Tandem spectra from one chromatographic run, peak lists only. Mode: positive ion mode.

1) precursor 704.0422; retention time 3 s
>30%: 644.0108. 5-30%: 376.9099 391.3706 602.0214 641.9584 643.9576 645.0174. <5%: 326.0012 357.0664 460.0407 570.2789 601.9680 603.0363 622.0341.

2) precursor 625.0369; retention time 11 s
>30%: 622.0281 623.0307. 5-30%: 477.9871 540.0047. <5%: 331.9506 351.9595 393.9697 413.9758 415.9735 455.9853 475.9933 478.9913 541.0074 558.0172.

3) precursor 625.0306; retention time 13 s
>30%: 622.0275 623.0306. 5-30%: 477.9895 540.0074. <5%: 331.9527 351.9613 393.9692 413.9786 415.9720 455.9854 475.9945 478.9931 541.0114 558.0159.

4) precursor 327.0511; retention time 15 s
>30%: 164.9293. 5-30%: 82.9432 98.9592 119.9996 121.0037 122.9915 136.9230 150.0115 186.8796 186.9104 191.0388 203.0504 214.0056.

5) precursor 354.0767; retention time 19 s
>30%: 164.9283 174.0120 203.0504. 5-30%: 110.0683 159.9972 172.0426 173.0443 175.0172 177.0249 186.9091 199.9871 225.0796 256.1195 258.1462.

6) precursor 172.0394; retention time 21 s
>30%: 134.0582. 5-30%: 124.0716 135.0607 152.0713. <5%: 81.0576 94.0669 96.0843 106.0632 107.0651 108.0465 122.0579 123.0635 136.0613 153.0699.

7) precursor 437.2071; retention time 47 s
>30%: 110.0702 136.0744 156.0758 203.1025. 5-30%: 157.0785 204.1055 207.1122. <5%: 86.0961 111.0740 119.0493 137.0787 233.1275 269.1608 391.2087.

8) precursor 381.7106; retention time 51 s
>30%: 120.0793 129.1011 136.0745 215.1387. 5-30%: 110.0686 119.0483 130.0503 137.0758 165.1027 171.0786 181.0981 239.1459 242.0777 276.1298.

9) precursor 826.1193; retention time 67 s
>30%: 188.0694 622.0286. 5-30%: 205.0952 623.0311. <5%: 146.0578 189.0732 206.0985 540.0081 567.2733 624.0275.

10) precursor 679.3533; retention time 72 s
>30%: 244.1272 266.1238 323.1449 408.2345 436.2289 679.3558. 5-30%: 110.0701 155.0911 186.0858 249.0958 305.1336 401.1982 409.2360 437.2322.

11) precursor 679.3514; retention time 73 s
>30%: 244.1280 266.1228 323.1461 408.2362 436.2324 679.3578. 5-30%: 110.0706 155.0932 186.0874 249.0984 305.1387 373.1930 401.1917 437.2404.

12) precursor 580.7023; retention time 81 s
>30%: 201.1228. 5-30%: 102.0567 129.0986 130.0468 130.1075 147.0781 156.1001 199.0666 203.1004 215.1392 217.0835 229.1198 262.1006 392.1804.

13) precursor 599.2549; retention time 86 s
>30%: 203.1019. 5-30%: 204.1038 207.1089 249.1201 277.1159 285.1187 333.1420. <5%: 136.0776 206.0945 315.1283 343.1213 351.1586 366.1672 397.1528.

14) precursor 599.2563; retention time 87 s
>30%: 203.1008. 5-30%: 129.1029 136.0738 185.0902 188.0908 197.0408 204.1010 206.1046 207.1117 249.1236 277.1164 316.1037 333.1442 369.1607.

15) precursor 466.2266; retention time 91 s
>30%: 338.1693 421.2095 466.2289. 5-30%: 169.0570 173.1290 241.1150 292.1631 339.1740 379.1952 449.1977. <5%: 320.1568 391.1909 422.2144 436.2145.

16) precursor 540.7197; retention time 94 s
>30%: 201.1244. 5-30%: 156.0999 171.0754 185.0562 189.0892 202.1257 227.0646 229.1227 245.0778 246.0787 262.1004 282.1074 340.1156 342.1664.

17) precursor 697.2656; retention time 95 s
>30%: 697.2689. 5-30%: 324.1484 332.1471 354.1232 453.1925 550.2113 568.2222 622.0249 623.0356 679.2654. <5%: 437.1783 454.1997 508.2142 569.2154.

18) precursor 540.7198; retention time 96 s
>30%: 201.1226. 5-30%: 102.0546 130.0496 147.0749 171.0732 183.1146 202.1246 227.0670 229.1191 244.0868 245.0779 286.1386 300.1172 426.1597.

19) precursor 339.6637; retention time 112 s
>30%: 235.0822 304.1030. 5-30%: 110.0714 115.0850 130.0512 165.0737 180.0846 190.0594 193.0714 217.0751 236.0840 244.1294 294.1175 322.1129.

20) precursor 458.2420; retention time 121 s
>30%: 203.1023. 5-30%: 86.0940 131.1129 199.1109 205.0962 229.1555 239.1509 240.1337 242.1514 245.0744 245.1175 294.1808 373.1707 444.2538.

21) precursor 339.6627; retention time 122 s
>30%: 235.0800. 5-30%: 84.0822 130.0481 147.0758 165.0760 179.0887 189.0790 190.0582 193.0703 217.0692 294.1140 304.0998 322.1154 323.1201.

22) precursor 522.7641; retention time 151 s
>30%: 129.1013 157.0967 185.0905 235.0917 239.1508 240.1339 242.1472 332.1452 373.1707 472.2381. 5-30%: 131.1161 148.0591 444.2432 484.2086.

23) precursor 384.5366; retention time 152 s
>30%: 110.0705 155.0924 235.1192 259.1338 266.1249 363.1784. 5-30%: 101.0704 183.1484 207.1231 217.1184 237.1240 249.0978 267.1255 345.1671.

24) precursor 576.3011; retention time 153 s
>30%: 217.1173 235.1184 266.1240 314.1708 363.1771. 5-30%: 101.0697 110.0705 155.0914 249.0961 315.1713 405.7219 428.2123 500.2372 573.3154.

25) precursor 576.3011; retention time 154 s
>30%: 217.1188 235.1184 266.1249 314.1699 363.1776. 5-30%: 110.0711 155.0925 259.1356 315.1679 364.1794 419.7180 428.2135 500.2377 573.3132.

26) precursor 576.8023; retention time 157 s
>30%: 217.1183 235.1167 266.1237 314.1691 363.1778. 5-30%: 110.0714 155.0928 226.1171 315.1662 331.1597 419.7171 428.2120 500.2390 573.3123.

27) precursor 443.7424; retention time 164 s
>30%: 217.1175 235.1180 363.1749. 5-30%: 166.0606 173.1270 201.1203 207.1208 236.1214 244.1694 266.1253 273.1643 314.1707 364.1821 391.1718.

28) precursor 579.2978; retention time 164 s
>30%: 217.1178. 5-30%: 129.1018 155.0913 209.0910 218.1225 235.1194 243.1446 266.1265 314.1707 315.1690 354.1769 363.1785 469.1996 579.2995.

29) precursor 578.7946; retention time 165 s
>30%: 217.1169 314.1713. 5-30%: 110.0693 129.1015 155.0913 209.0918 218.1228 226.1184 235.1186 266.1247 337.1517 354.1766 363.1772 578.7988.

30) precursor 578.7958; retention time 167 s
>30%: 217.1169 314.1696. 5-30%: 110.0702 218.1206 226.1177 231.0950 235.1163 244.1249 249.0982 266.1226 337.1472 363.1746 469.2057 578.7938.

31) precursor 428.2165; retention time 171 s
>30%: 110.0708 166.0607 197.1284 217.1179 235.1185 266.1244 269.1064 302.1462 324.6566 363.1787 380.1705 397.1661. 5-30%: 155.0938 270.1089.

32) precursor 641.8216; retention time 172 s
>30%: 217.1177 314.1710. 5-30%: 235.1178 252.0801 266.1238 269.1057 315.1736 363.1769 380.1720 380.6777 397.1650 485.2364 631.2786 641.8272.

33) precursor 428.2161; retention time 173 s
>30%: 110.0703 166.0602 217.1172 235.1192 266.1247 269.1071 302.1468 363.1774 380.1736 397.1649. 5-30%: 155.0922 197.1269 252.0806 324.6543.

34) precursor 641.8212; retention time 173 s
>30%: 217.1178 269.1071 314.1707. 5-30%: 195.1111 235.1165 270.1094 315.1731 363.1763 380.1714 380.6721 397.1647 485.2343 573.3113 631.2723.

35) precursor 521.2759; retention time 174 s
>30%: 129.1002 201.1230 217.1172 245.1121. 5-30%: 110.0701 171.1114 197.1266 199.1079 229.1165 231.0968 242.1821 244.1280 259.0927 443.2048.

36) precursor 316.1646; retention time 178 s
>30%: 272.1345. 5-30%: 112.0870 115.0854 140.0821 141.1012 183.1223 195.0766 200.1498 212.1014 213.0869 227.1138 255.1085 273.1398 298.1514.

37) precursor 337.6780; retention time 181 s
>30%: 130.0491 136.0752 143.1171 147.0759 227.1022 233.1284 244.1297. 5-30%: 110.0709 115.0883 137.0789 144.1193 234.1328 245.1330 261.1236.

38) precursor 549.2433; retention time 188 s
>30%: 229.1533 241.0801 244.1272. 5-30%: 183.1473 211.1432 213.0853 226.0811 230.1572 240.0966 243.1066 244.0917 258.1074 337.1116 369.1409.

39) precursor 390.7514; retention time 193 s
>30%: 147.0769 181.1319 183.1491 197.1651 244.1314 341.2514. 5-30%: 84.0817 129.1030 130.0476 136.0771 200.1736 211.1426 227.1007 323.2447.

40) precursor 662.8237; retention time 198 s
>30%: 203.1026 231.0968 235.1189 245.0773 253.1289 398.1143 622.0307 662.8170. 5-30%: 140.0697 168.0642 227.1009 244.1253 346.1277 511.1976.

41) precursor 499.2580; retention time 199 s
>30%: 217.1174 314.1692 346.1503 363.1771 446.2141 474.2075. 5-30%: 110.0693 155.0913 181.0968 191.0802 266.1236 318.1551 364.1771 475.2121.

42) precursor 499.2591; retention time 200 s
>30%: 191.0807 217.1170 314.1701 346.1499 363.1750 474.2076. 5-30%: 110.0701 181.0970 209.0924 266.1219 347.1529 364.1788 446.2117 475.2104.

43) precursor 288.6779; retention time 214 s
>30%: 110.0699 178.1330 223.1538. 5-30%: 93.0434 111.0719 116.0690 179.1349 224.1579 251.1502. <5%: 95.0600 138.0642 206.1281 233.1409 252.1519.

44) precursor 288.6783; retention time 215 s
>30%: 110.0702 178.1330 223.1532. 5-30%: 95.0583 111.0720 116.0702 138.0647 179.1339 224.1568 251.1491. <5%: 93.0433 117.0742 181.1074 206.1256.

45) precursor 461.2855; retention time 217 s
>30%: 157.0957 229.1541 263.1382. 5-30%: 110.0708 120.0801 169.1330 183.1491 197.1304 205.1000 223.1538 230.1559 264.1426 360.1916 361.1971.

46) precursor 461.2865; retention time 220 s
>30%: 223.1543 229.1537 263.1378 360.1908. 5-30%: 110.0706 126.0533 157.0967 169.1317 178.1313 183.1499 197.1262 251.1454 264.1393 361.1950.

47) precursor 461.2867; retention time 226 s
>30%: 263.1386 360.1938. 5-30%: 98.0584 110.0708 126.0564 169.1342 183.1444 197.1299 201.1243 215.1387 229.1522 264.1403 348.1970 361.1909.

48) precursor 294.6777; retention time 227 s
>30%: 122.0710 235.1551. 5-30%: 95.0603 116.0721 123.0667 167.0923 214.0879 263.1483. <5%: 86.0868 143.1196 149.9061 192.1100 197.1272 264.1478.

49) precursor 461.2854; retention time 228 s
>30%: 263.1392 360.1900. 5-30%: 86.0979 169.1310 183.1461 197.1264 198.1315 215.1424 217.1338 223.1544 229.1515 244.1734 264.1417 361.1922.

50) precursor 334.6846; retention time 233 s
>30%: 156.1014 167.0807 184.1078 201.1238 212.1021 229.1534. 5-30%: 86.0961 141.1001 195.0777 202.1267 239.1376 263.1386 267.1323 309.1452.

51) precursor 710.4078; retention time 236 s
>30%: 215.1388 272.1592 280.1633 710.4117. 5-30%: 155.0805 199.1073 209.0921 308.1588 326.1713 385.2441 421.2402 439.2554 478.2662 496.2767.

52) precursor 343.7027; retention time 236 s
>30%: 112.0852 169.1069 186.1345 197.1018 214.1292. 5-30%: 120.0795 127.0852 154.0964 155.0800 157.1075 215.1307 217.1346 229.1550 311.1813.

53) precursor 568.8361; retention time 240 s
>30%: 226.1180 230.1126 468.2457. 5-30%: 129.1010 133.0600 198.1235 213.0863 227.1207 231.1163 243.1365 339.2025 340.2039 469.2480. <5%: 440.2510.

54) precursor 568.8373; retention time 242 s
>30%: 226.1179 230.1129 468.2441. 5-30%: 129.1016 133.0604 198.1236 213.0860 231.1151 243.1345 339.2012 340.2032 469.2479. <5%: 227.1221 553.3397.

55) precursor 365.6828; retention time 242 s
>30%: 167.0804 217.1323 244.1645. 5-30%: 84.0819 120.0796 122.0587 129.1013 130.0844 147.1122 195.0775 209.1223 226.1527 245.1290 245.1676.

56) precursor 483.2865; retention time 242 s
>30%: 183.1481 215.1383. 5-30%: 126.0525 195.1121 211.1418 212.1039 216.1406 217.1393 230.1130 308.1950 312.1924 391.2318 409.2426 426.2693.

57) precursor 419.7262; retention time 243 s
>30%: 155.0803 183.1493 213.0864 217.1326 230.1117 245.1266 337.2227. 5-30%: 120.0795 127.0854 138.1277 240.1699 252.1335 365.2153 399.2011.

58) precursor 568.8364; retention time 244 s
>30%: 226.1197 230.1126. 5-30%: 129.1023 133.0597 213.0871 215.1373 227.1252 231.1146 243.1340 339.2029 340.2034 356.2216 468.2462 469.2488.

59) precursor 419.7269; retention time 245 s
>30%: 155.0808 183.1479 213.0860 217.1319 230.1120 245.1272 252.1326 337.2225. 5-30%: 127.0852 133.0592 231.1142 240.1667 365.2153 399.2004.

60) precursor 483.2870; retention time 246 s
>30%: 183.1465 215.1388. 5-30%: 86.0954 155.0816 169.1292 195.1146 211.1442 216.1440 230.1105 308.1967 312.1930 365.2163 391.2342 409.2429.

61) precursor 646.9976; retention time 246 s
>30%: 120.0777 195.1104 226.1205 235.1155 266.1262 323.1685 331.1601 363.1735 428.2170 607.8207 616.8353. 5-30%: 217.0831 278.1502 468.2409.

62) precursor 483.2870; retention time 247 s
>30%: 183.1507 211.1438 215.1384. 5-30%: 126.0527 195.1115 216.1417 230.1125 294.1793 308.1955 312.1891 391.2328 409.2487 426.2607 440.2419.

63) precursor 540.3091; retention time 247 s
>30%: 200.1385 215.1384. 5-30%: 155.1175 183.1123 183.1484 195.1130 211.1449 216.1415 228.1323 308.1972 391.2326 409.2431 426.2719 537.3017.

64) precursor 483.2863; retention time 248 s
>30%: 183.1496 215.1373. 5-30%: 86.0950 126.0533 195.1119 211.1437 216.1430 230.1165 294.1790 308.1972 312.1909 365.2167 391.2364 409.2458.

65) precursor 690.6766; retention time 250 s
>30%: 269.1036 331.1597 428.2143. 5-30%: 195.1120 212.1396 226.1171 278.1498 296.1566 323.1718 363.1736 380.1698 429.2110 485.2422 682.3495.

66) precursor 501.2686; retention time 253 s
>30%: 136.0741 169.1338 181.0965 215.1385 292.1284. 5-30%: 127.0854 155.0813 197.1279 227.1023 230.1107 258.1095 272.1614 275.1034 421.1710.

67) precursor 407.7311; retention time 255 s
>30%: 114.0900 147.0759 169.1312 185.1614 212.1234 216.1234 227.1757 234.1326 244.1280 255.1702. 5-30%: 130.0505 227.1030 311.1956 352.2184.

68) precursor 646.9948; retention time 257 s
>30%: 120.0791 226.1203 266.1247 331.1637 428.2137 536.2499. 5-30%: 195.1100 230.1127 278.1490 296.1634 323.1706 363.1794 395.2306 616.8310.

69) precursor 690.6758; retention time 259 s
>30%: 226.1192 229.1514 269.1062 323.1685 331.1597 380.1707 397.1627 428.2132. 5-30%: 211.1436 278.1482 395.2299 429.2119 485.2420 682.3493.

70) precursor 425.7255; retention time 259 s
>30%: 132.0799 201.1371 229.1350 230.1131 257.1277 411.2038. 5-30%: 133.0592 202.1392 213.0876 215.1381 217.1314 258.1302 314.1469 412.1998.

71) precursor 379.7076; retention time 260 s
>30%: 199.1071 217.1324 227.1029 245.1289. 5-30%: 120.0787 141.1002 143.1151 169.0969 171.1116 183.1119 218.1368 229.1172 268.1654 344.1824.

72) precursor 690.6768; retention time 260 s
>30%: 120.0795 226.1177 229.1549 251.1481 331.1572 363.1750 380.1723 428.2125 682.3455. 5-30%: 183.1477 234.1091 269.1058 278.1507 429.2117.

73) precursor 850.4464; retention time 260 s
>30%: 230.1124 257.1286 621.3371 850.4396. 5-30%: 132.0811 201.1352 229.1329 349.2246 360.1963 411.2052 440.2427 593.3412 594.3477 622.3361.

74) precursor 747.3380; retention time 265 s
>30%: 244.1652 357.1105 747.3409. 5-30%: 147.1117 226.1543 245.1678 358.1102. <5%: 129.1012 229.1503 232.0611 260.0597 329.1129 488.2877 504.1830.

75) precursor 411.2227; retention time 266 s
>30%: 169.1325 197.1289 215.1394. 5-30%: 127.0848 155.0802 167.0799 195.0754 213.0870 241.0822 272.1588 292.1269 338.1339 367.2316 409.2038.

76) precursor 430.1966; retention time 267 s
>30%: 310.1583 380.6612 381.1574 430.1942. 5-30%: 167.0785 217.1308 226.1536 261.1277 287.1550 316.1407 330.1339 381.6639 383.1984 423.1879.

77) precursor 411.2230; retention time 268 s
>30%: 169.1313 197.1305 215.1377. 5-30%: 84.0446 127.0828 155.0800 167.0811 195.0779 213.0864 226.1553 254.1455 272.1583 338.1320 367.2450.

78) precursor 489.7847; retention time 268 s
>30%: 173.1269 226.1173 229.1515 326.2038 340.1612 453.2433. 5-30%: 115.0862 198.1222 227.1209 230.1549 243.1086 312.1659 327.2081 425.2582.

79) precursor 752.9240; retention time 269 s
>30%: 215.1370 340.1594 453.2445. 5-30%: 216.1396 226.1156 230.1111 316.1844 425.2484 537.2964 635.3459 636.3395 638.3499 653.3589 654.3639.

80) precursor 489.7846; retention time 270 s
>30%: 173.1281 226.1170 229.1532 326.2091 340.1597. 5-30%: 134.0711 198.1234 203.0996 227.1233 247.1523 312.1718 327.2153 425.2514 453.2435.

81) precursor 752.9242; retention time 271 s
>30%: 215.1381 340.1602. 5-30%: 216.1404 226.1178 316.1859 425.2494 453.2467 454.2460 540.2775 635.3519 636.3422 638.3508 653.3623 654.3660.

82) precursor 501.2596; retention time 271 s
>30%: 183.1482 213.0862 230.1134. 5-30%: 136.0744 155.0820 173.1290 215.1378 226.1198 233.1274 245.1285 252.1335 261.1213 301.1957 337.2239.

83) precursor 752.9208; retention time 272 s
>30%: 215.1384 340.1629 453.2466. 5-30%: 226.1187 316.1862 425.2523 454.2466 537.3076 540.2784 635.3478 636.3425 638.3524 639.3547 653.3615.

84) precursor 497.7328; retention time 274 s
>30%: 116.0694 136.0741 230.0781 233.1271 358.1368. 5-30%: 120.0778 185.0558 244.0950 247.1030 248.0891 261.1227 341.1112 359.1180 443.1562.

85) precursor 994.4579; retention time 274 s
>30%: 261.1229 376.1862 618.2885 619.2809 994.4573. 5-30%: 233.1264 358.1341 377.1898 489.2706 505.2075 506.1890 591.2834 601.2593 879.3981.

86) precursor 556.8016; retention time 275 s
>30%: 171.1460 217.1314 227.1020 245.1259 263.1401 360.1909. 5-30%: 120.0799 199.1062 227.1739 229.1518 332.1438 342.1798 455.2617 472.2904.

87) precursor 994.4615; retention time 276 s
>30%: 233.1282 261.1216 358.1337 376.1860 618.2864 619.2766 994.4531. 5-30%: 377.1880 489.2729 505.2028 506.1921 591.2807 620.2767 879.3945.

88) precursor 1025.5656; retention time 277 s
>30%: 583.3234 781.4628 827.4307 828.4341 1025.5714. 5-30%: 245.1132 342.1807 373.1721 455.2643 584.3260 653.4022 782.4666 829.4370. <5%: 783.4668.

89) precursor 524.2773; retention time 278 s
>30%: 171.1478 217.1322 245.1135 342.1811 376.6822 425.2089 425.7119 455.2647 508.2394. 5-30%: 120.0793 199.1433 246.1151 426.2132 472.2931.

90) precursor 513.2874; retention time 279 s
>30%: 217.1327 245.1142 342.1800 455.2632. 5-30%: 120.0795 171.1480 195.1118 209.0915 246.1190 343.1826 358.2107 427.2693 456.2662 472.2908.

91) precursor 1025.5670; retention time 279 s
>30%: 583.3232 781.4571 827.4269 828.4307 1025.5665. 5-30%: 245.1133 342.1807 373.1720 455.2646 584.3275 653.3997 782.4614 829.4341. <5%: 783.4658.

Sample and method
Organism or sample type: Staphylococcus aureus
MS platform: impact
Study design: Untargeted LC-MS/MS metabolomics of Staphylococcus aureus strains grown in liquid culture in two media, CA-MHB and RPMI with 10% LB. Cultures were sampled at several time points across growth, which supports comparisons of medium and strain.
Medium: RPMI + 10% LB
Strain: LAC
Time: 2.0 h
Method: positive polarity, MS2
Study: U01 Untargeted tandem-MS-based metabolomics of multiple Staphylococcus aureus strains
